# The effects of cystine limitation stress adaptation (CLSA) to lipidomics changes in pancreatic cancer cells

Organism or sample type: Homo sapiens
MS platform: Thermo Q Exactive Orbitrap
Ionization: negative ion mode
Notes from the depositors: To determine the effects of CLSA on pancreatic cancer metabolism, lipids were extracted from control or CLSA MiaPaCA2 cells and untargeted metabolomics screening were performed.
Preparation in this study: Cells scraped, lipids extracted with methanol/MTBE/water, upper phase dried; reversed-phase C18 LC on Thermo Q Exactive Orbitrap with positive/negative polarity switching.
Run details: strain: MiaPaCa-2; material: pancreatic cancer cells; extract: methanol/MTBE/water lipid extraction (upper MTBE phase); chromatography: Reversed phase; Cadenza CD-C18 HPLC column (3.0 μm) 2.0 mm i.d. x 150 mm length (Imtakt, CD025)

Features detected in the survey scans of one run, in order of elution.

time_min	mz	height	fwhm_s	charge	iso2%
0.45	528.2302	4.9e4	42	-	-
0.48	389.1076	5.2e4	37	-	-
0.50	501.1969	5.5e4	34	-	-
0.53	505.1924	7.3e4	11	-	-
0.53	323.1351	5.3e4	27	-	-
0.62	563.2357	5.3e4	47	-	-
0.62	538.2546	5.1e4	12	-	-
0.62	417.1402	4.8e4	14	-	-
0.71	607.2984	4.9e4	25	-	-
0.71	379.1981	4.7e4	14	-	-
0.76	299.9195	2.8e5	11	-	-
0.76	258.9161	2.6e5	11	-	-
0.76	189.9324	2.0e5	14	-	-
0.76	194.9250	1.0e5	16	-	-
0.76	349.1873	5.1e4	25	-	-
0.82	249.9783	3.9e5	11	-	-
0.82	192.9295	2.6e5	11	-	-
0.82	207.9319	2.2e5	14	-	-
0.82	326.9043	9.8e4	19	-	-
0.90	172.0705	5.2e4	25	-	-
0.90	451.2191	4.8e4	19	-	-
0.90	215.1658	4.8e4	41	-	-
0.98	254.9394	4.7e4	69	-	-
1.01	315.1818	4.7e4	41	-	-
1.04	472.8829	6.4e4	78	-	-
1.04	349.1146	4.9e4	41	-	-
1.09	153.0203	4.8e4	37	-	-
1.12	189.9219	6.8e4	20	-	-
1.12	145.9246	6.6e4	14	-	-
1.15	162.0206	5.2e4	33	-	-
1.18	202.0810	5.8e4	54	-	-
1.18	327.1088	4.9e4	10	-	-
1.23	566.2483	4.7e4	15	-	-
1.26	257.1761	6.5e4	54	-	-
1.26	304.1124	4.9e4	19	-	-
1.26	313.1661	4.9e4	18	-	-
1.31	232.9320	6.3e4	27	-	-
1.35	260.9163	5.5e4	36	-	-
1.35	531.2071	5.0e4	62	-	-
1.39	611.2950	8.2e4	26	-	-
1.39	257.0058	4.7e4	16	-	-
1.52	380.1206	5.7e4	37	-	-
1.55	475.1822	6.7e4	24	-	-
1.55	183.1034	4.8e4	42	-	-
1.58	621.2793	5.5e4	12	-	-
1.58	605.2827	5.2e4	69	-	-
1.58	181.9481	5.0e4	48	-	-
1.62	159.9765	9.6e4	12	-	-
1.62	189.9220	5.4e4	20	-	-
1.62	583.2622	5.3e4	17	-	-
1.68	301.1659	7.8e4	8	-	-
1.68	465.1984	7.5e4	11	-	-
1.68	451.1828	6.2e4	20	-	-
1.68	321.0185	5.1e4	12	-	-
1.68	535.2760	5.1e4	10	-	-
1.68	487.2191	4.9e4	13	-	-
1.90	293.0046	4.8e5	9	-	-
1.90	168.0674	4.7e5	12	-	-
1.90	225.0174	4.6e5	12	-	-
1.90	225.0621	3.3e5	12	-	-
1.90	157.0126	2.2e5	18	-	-
1.90	159.9797	2.2e5	15	-	-
1.90	501.1957	7.3e4	16	-	-
1.95	147.0673	4.8e5	13	-	-
1.95	161.0828	4.8e5	19	-	-
1.95	385.1120	4.4e5	16	-	-
1.95	301.1296	4.0e5	22	-	-
1.95	197.0826	3.8e5	22	-	-
1.95	429.1387	3.7e5	19	-	-
1.95	371.0964	3.4e5	22	-	-
1.95	241.0734	3.2e5	18	-	-
1.95	203.0932	3.1e5	16	-	-
1.95	431.1543	2.8e5	22	-	-
1.95	329.1243	2.7e5	21	-	-
1.95	373.1124	2.6e5	18	-	-
1.95	427.1592	2.6e5	18	-	-
1.95	189.0776	2.6e5	18	-	-
1.95	399.1281	2.6e5	10	-	-
1.95	415.1593	2.5e5	10	-	-
1.95	298.9433	2.5e5	10	-	-
1.95	167.0722	2.4e5	18	-	-
1.95	487.1804	2.2e5	18	-	-
1.95	459.1484	2.2e5	15	-	-
1.95	343.1399	1.8e5	34	-	-
1.95	329.0857	1.7e5	22	-	-
1.95	344.9795	1.7e5	38	-	-
1.95	387.1659	1.7e5	25	-	-
1.95	151.0410	1.7e5	19	-	-
1.95	361.1874	1.6e5	22	-	-
1.95	277.1295	1.6e5	16	-	-
1.95	315.0700	1.6e5	25	-	-
1.95	357.1177	1.5e5	18	-	-
1.95	357.1557	1.5e5	26	-	-
1.95	179.0357	1.4e5	19	-	-
1.95	447.1495	1.3e5	22	-	-
1.95	503.1745	1.2e5	25	-	-
1.95	445.1332	1.2e5	15	-	-
1.95	150.0570	1.2e5	18	-	-
1.95	174.0861	1.1e5	25	-	-
1.95	168.9902	6.6e4	22	-	-
2.01	217.1086	5.4e5	19	-	-
2.01	207.1033	5.1e5	16	-	-
2.01	243.1240	4.3e5	22	-	-
2.01	203.1296	4.3e5	16	-	-
2.01	179.0722	3.6e5	13	-	-
2.01	231.1242	3.5e5	16	-	-
2.01	247.1189	3.5e5	13	-	-
2.01	160.9771	3.3e5	20	-	-
2.01	463.1612	3.3e5	13	-	-
2.01	303.1452	3.1e5	25	-	-
2.01	213.1139	2.9e5	16	-	-
2.01	305.1610	2.9e5	16	-	-
2.01	155.0724	2.8e5	20	-	-
2.01	317.1611	2.7e5	35	-	-
2.01	261.1346	2.7e5	13	-	-
2.01	197.1554	2.5e5	20	-	-
2.01	242.1767	2.5e5	10	-	-
2.01	233.1034	2.4e5	19	-	-
2.01	313.1661	2.4e5	30	-	-
2.01	359.1341	2.3e5	22	-	-
2.01	343.1766	2.1e5	13	-	-
2.01	313.1295	1.7e5	25	-	-
2.01	371.1711	1.6e5	28	-	-
2.01	205.1087	1.6e5	13	-	-
2.01	219.0879	1.6e5	20	-	-
2.01	327.1817	1.6e5	32	-	-
2.01	371.1334	1.5e5	23	-	-
2.01	369.1551	1.5e5	13	-	-
2.01	307.1402	1.3e5	22	-	-
2.01	293.0800	1.3e5	13	-	-
2.01	375.2032	1.3e5	28	-	-
2.01	405.2132	1.2e5	16	-	-
2.01	225.1137	1.2e5	29	-	-
2.01	295.0956	1.1e5	16	-	-
2.01	357.1922	1.1e5	26	-	-
2.01	317.1971	1.1e5	20	-	-
2.01	415.1975	8.3e4	44	-	-
2.01	335.1717	6.5e4	33	-	-
2.01	153.0931	6.2e4	32	-	-
2.01	309.0934	6.2e4	20	-	-
2.06	245.1397	5.7e5	16	-	-
2.06	185.1191	5.5e5	16	-	-
2.06	257.1398	4.8e5	23	-	-
2.06	255.1605	4.0e5	20	-	-
2.06	271.1553	3.7e5	16	-	-
2.06	291.1452	3.4e5	16	-	-
2.06	255.1240	3.1e5	28	-	-
2.06	287.1501	2.9e5	16	-	-
2.06	169.0879	2.8e5	26	-	-
2.06	347.1719	2.3e5	20	-	-
2.06	329.1610	2.2e5	51	-	-
2.06	150.0028	2.1e5	13	-	-
2.06	331.1764	2.0e5	23	-	-
2.06	307.0957	1.7e5	16	-	-
2.06	152.0363	1.7e5	10	-	-
2.06	281.1396	1.4e5	16	-	-
2.06	183.1033	1.3e5	13	-	-
2.06	327.1452	1.2e5	20	-	-
2.06	141.0568	8.4e4	35	-	-
2.06	443.2290	7.9e4	20	-	-
2.06	403.2343	6.6e4	32	-	-
2.06	429.1755	5.9e4	26	-	-
2.12	410.2222	5.4e5	16	-	-
2.12	283.0681	5.3e5	16	-	-
2.12	199.1347	5.2e5	20	-	-
2.12	491.1924	3.2e5	13	-	-
2.12	275.1501	2.8e5	16	-	-
2.12	447.1350	2.6e5	16	-	-
2.12	259.1552	2.6e5	23	-	-
2.12	289.1214	2.5e5	13	-	-
2.12	217.1449	2.4e5	13	-	-
2.12	311.1502	2.0e5	16	-	-
2.12	303.1816	2.0e5	20	-	-
2.12	315.1815	1.7e5	23	-	-
2.12	323.0907	1.5e5	13	-	-
2.12	359.2080	1.5e5	20	-	-
2.12	365.1376	1.5e5	32	-	-
2.12	316.1406	1.3e5	16	-	-
2.12	351.1219	1.2e5	16	-	-
2.12	183.1397	1.0e5	23	-	-
2.12	319.1764	7.1e4	36	-	-
2.12	337.1062	6.7e4	20	-	-
2.17	229.1449	5.0e5	44	-	-
2.17	301.1660	4.8e5	16	-	-
2.17	374.2454	4.7e5	13	-	-
2.17	209.1553	4.0e5	13	-	-
2.17	274.0004	3.8e5	13	-	-
2.17	283.1917	3.7e5	23	1	-
2.17	299.1505	3.5e5	26	-	-
2.17	307.1765	3.0e5	13	-	-
2.17	367.1378	2.8e5	13	-	-
2.17	269.1759	2.7e5	16	-	-
2.17	285.2073	2.1e5	48	-	-
2.17	323.1504	2.0e5	26	-	-
2.17	297.1710	2.0e5	25	-	-
2.17	231.1605	1.7e5	16	-	-
2.17	283.1553	1.6e5	23	-	-
2.17	223.1346	1.5e5	13	-	-
2.17	193.0876	1.5e5	26	-	-
2.17	166.0518	1.4e5	48	-	-
2.17	230.9865	1.3e5	20	-	-
2.17	389.2187	1.3e5	20	-	-
2.17	339.1819	1.2e5	13	-	-
2.17	381.1326	1.1e5	16	-	-
2.17	269.1031	1.0e5	23	-	-
2.17	325.2024	8.8e4	22	-	-
2.17	313.2025	6.1e4	39	-	-
2.17	413.2194	5.9e4	13	-	-
2.23	402.0071	5.6e5	13	-	-
2.23	201.1504	5.2e5	30	-	-
2.23	280.1557	3.8e5	16	-	-
2.23	355.1767	3.1e5	23	-	-
2.23	227.1658	2.0e5	13	-	-
2.23	285.1709	1.9e5	26	-	-
2.23	325.1662	1.8e5	20	-	-
2.23	277.1447	1.1e5	23	-	-
2.23	311.9751	1.0e5	22	-	-
2.23	347.2083	8.7e4	26	-	-
2.23	245.1761	8.5e4	20	-	-
2.23	399.2028	8.0e4	26	-	-
2.28	293.1761	4.2e5	19	-	-
2.28	211.1346	3.3e5	25	-	-
2.28	195.1397	2.1e5	19	-	-
2.28	301.2023	1.1e5	32	-	-
2.28	343.2130	1.1e5	19	-	-
2.28	297.2074	1.1e5	31	-	-
2.28	435.2247	1.0e5	16	-	-
2.28	295.1918	9.9e4	26	-	-
2.28	371.2081	8.0e4	44	-	-
2.34	242.0828	5.3e5	12	-	-
2.34	499.1717	4.7e5	9	-	-
2.34	311.2232	2.3e5	26	-	-
2.34	453.2360	2.1e5	12	-	-
2.34	273.0918	1.1e5	16	-	-
2.34	341.2338	1.1e5	20	-	-
2.34	290.1329	1.1e5	21	-	-
2.34	531.2415	1.0e5	30	-	-
2.34	165.0202	8.9e4	87	-	-
2.39	243.1968	3.7e5	21	-	-
2.39	281.1761	1.9e5	22	-	-
2.39	433.1418	1.5e5	18	-	-
2.39	317.0784	1.4e5	22	-	-
2.39	459.2240	1.2e5	39	-	-
2.39	249.1499	1.1e5	13	-	-
2.43	243.1604	5.0e5	16	-	-
2.43	387.2872	4.1e5	12	-	-
2.43	241.1813	4.0e5	21	-	-
2.43	255.1969	3.6e5	24	-	-
2.43	299.1867	3.3e5	16	-	-
2.43	419.2302	3.0e5	15	-	-
2.43	313.2389	2.9e5	21	-	-
2.43	341.1603	2.6e5	36	-	-
2.43	621.3633	2.0e5	16	-	-
2.43	311.1867	1.9e5	15	-	-
2.43	380.1934	1.7e5	16	-	-
2.43	229.0721	1.6e5	61	-	-
2.43	433.2450	1.4e5	9	-	-
2.43	163.0523	1.3e5	35	-	-
2.43	329.1974	1.2e5	26	-	-
2.43	269.0643	1.1e5	14	-	-
2.43	327.2545	1.1e5	19	-	-
2.43	220.9686	1.0e5	19	-	-
2.43	309.2074	1.0e5	19	-	-
2.43	491.2501	9.7e4	18	-	-
2.43	271.0825	9.5e4	21	-	-
2.43	489.2710	8.7e4	17	-	-
2.43	363.1301	8.0e4	36	-	-
2.43	364.1255	4.7e4	19	-	-
2.48	225.1502	5.5e5	13	-	-
2.48	213.1503	3.4e5	37	-	-
2.48	396.2526	3.1e5	10	-	-
2.48	477.2347	1.8e5	78	-	-
2.48	345.0325	1.7e5	10	-	-
2.48	230.9563	1.6e5	39	-	-
2.48	239.0679	1.5e5	13	-	-
2.48	561.2931	1.4e5	16	-	-
2.48	533.2604	1.1e5	34	-	-
2.48	505.2657	1.1e5	13	-	-
2.48	475.2553	1.0e5	16	-	-
2.48	517.2655	8.9e4	24	-	-
2.53	208.0985	2.6e5	12	-	-
2.53	278.1400	2.2e5	14	-	-
2.53	405.1775	1.9e5	30	-	-
2.53	325.2388	1.7e5	14	-	-
2.53	271.1916	1.6e5	21	-	-
2.53	335.2079	1.6e5	22	-	-
2.53	491.2139	1.5e5	25	-	-
2.53	379.1616	1.4e5	34	-	-
2.53	549.2554	1.3e5	24	-	-
2.53	437.2038	1.2e5	14	-	-
2.53	319.1037	1.1e5	19	-	-
2.53	213.0387	1.0e5	23	-	-
2.53	174.0496	9.6e4	13	-	-
2.53	503.2136	9.0e4	22	-	-
2.53	449.2398	8.9e4	17	-	-
2.53	449.1666	8.4e4	26	-	-
2.53	172.0988	8.2e4	49	-	-
2.53	579.2672	5.6e4	37	-	-
2.53	273.2074	5.6e4	15	-	-
2.56	257.2125	2.5e5	17	-	-
2.56	263.1137	1.9e5	15	-	-
2.56	310.9312	1.8e5	27	-	-
2.56	447.1879	1.8e5	25	-	-
2.56	204.9572	1.7e5	64	-	-
2.56	318.1280	1.7e5	62	-	-
2.56	521.2605	1.7e5	34	-	-
2.56	519.2449	1.4e5	12	-	-
2.56	462.2843	1.3e5	11	-	-
2.56	423.1878	1.2e5	18	-	-
2.56	473.2032	1.1e5	11	-	-
2.56	291.1089	1.1e5	23	-	-
2.56	223.0205	1.0e5	38	-	-
2.56	563.2718	1.0e5	24	-	-
2.56	393.1775	9.7e4	23	-	-
2.56	535.2762	9.6e4	33	-	-
2.56	463.1827	9.4e4	33	-	-
2.56	519.2082	8.0e4	26	-	-
2.56	619.3370	5.8e4	12	-	-
2.56	183.1034	5.5e4	37	-	-
2.56	530.2706	5.4e4	11	-	-
2.60	485.2218	3.8e5	19	1	26
2.60	239.1657	2.6e5	17	-	-
2.60	433.2088	2.1e5	25	-	-
2.60	479.2142	1.8e5	67	-	-
2.60	481.2298	1.3e5	30	-	-
2.60	411.2872	1.2e5	9	-	-
2.60	329.2338	1.2e5	17	-	-
2.60	553.2499	1.2e5	11	-	-
2.60	297.1534	1.1e5	14	-	-
2.60	535.2397	1.0e5	27	-	-
2.60	377.1824	1.0e5	32	-	-
2.60	144.0676	9.9e4	11	-	-
2.60	327.2182	9.7e4	29	-	-
2.60	476.8768	9.5e4	47	-	-
2.60	359.2444	8.7e4	11	-	-
2.60	451.2191	8.7e4	15	-	-
2.60	362.1544	8.7e4	24	-	-
2.60	461.1668	5.0e4	12	-	-
2.63	277.1447	3.3e5	15	-	-
2.63	157.1243	1.4e5	15	-	-
2.63	465.2351	1.1e5	19	-	-
2.63	419.1562	1.0e5	21	-	-
2.63	308.9983	1.0e5	54	-	-
2.63	445.1720	1.0e5	11	-	-
2.63	357.2288	9.2e4	49	-	-
2.63	420.1969	9.2e4	22	-	-
2.63	517.2292	6.9e4	14	-	-
2.68	257.1761	2.2e5	17	-	-
2.68	393.1923	1.3e5	12	-	-
2.68	593.2828	8.3e4	47	-	-
2.68	507.2451	7.3e4	48	-	-
2.68	264.9345	6.0e4	58	-	-
2.71	229.1813	3.0e5	17	-	-
2.71	234.1585	2.7e5	126	-	-
2.71	387.2183	2.6e5	17	-	-
2.71	202.0810	7.9e4	42	-	-
2.71	267.1967	7.8e4	31	-	-
2.71	232.9448	6.8e4	31	-	-
2.71	577.2877	6.6e4	41	-	-
2.71	248.0858	5.1e4	24	-	-
2.76	314.9682	4.7e5	12	1	30
2.76	312.9711	4.5e5	12	-	-
2.76	362.9709	3.5e5	12	-	-
2.76	465.2531	1.5e5	21	-	-
2.76	343.1704	1.0e5	10	-	-
2.76	227.0552	5.7e4	10	-	-
2.76	260.1503	5.6e4	10	-	-
2.76	281.0255	5.2e4	33	-	-
2.76	612.9569	4.8e4	10	-	-
2.80	315.2545	1.8e5	26	-	-
2.80	405.2288	1.2e5	15	-	-
2.80	283.0800	1.0e5	19	-	-
2.80	171.1399	1.0e5	21	-	-
2.80	191.9471	5.8e4	37	-	-
2.80	412.3187	5.5e4	12	-	-
2.84	159.9765	1.7e5	12	-	-
2.84	394.9766	9.3e4	62	-	-
2.84	371.0152	4.7e4	12	-	-
2.88	497.9466	8.5e4	10	-	-
2.88	481.3540	8.2e4	18	-	-
2.88	371.0967	7.1e4	89	-	-
2.88	554.2480	5.8e4	57	-	-
2.88	470.1884	4.7e4	14	-	-
2.93	498.2631	4.4e5	16	1	-
2.93	311.1690	2.4e5	23	-	-
2.93	291.1604	2.0e5	26	-	-
2.93	357.2762	1.7e5	14	-	-
2.93	255.1161	1.1e5	11	-	-
2.93	309.1741	9.4e4	11	-	-
2.93	213.0161	7.9e4	64	-	-
2.93	482.1884	7.2e4	27	-	-
2.93	279.1636	6.6e4	13	-	-
2.93	420.1518	6.0e4	32	-	-
2.93	406.1361	5.1e4	37	-	-
2.93	255.2332	4.8e4	19	-	-
2.96	513.2532	2.0e5	37	1	-
2.96	508.2038	6.8e4	32	-	-
2.96	453.1985	6.0e4	27	-	-
2.96	417.1402	5.2e4	19	-	-
3.00	619.2935	8.3e4	27	-	-
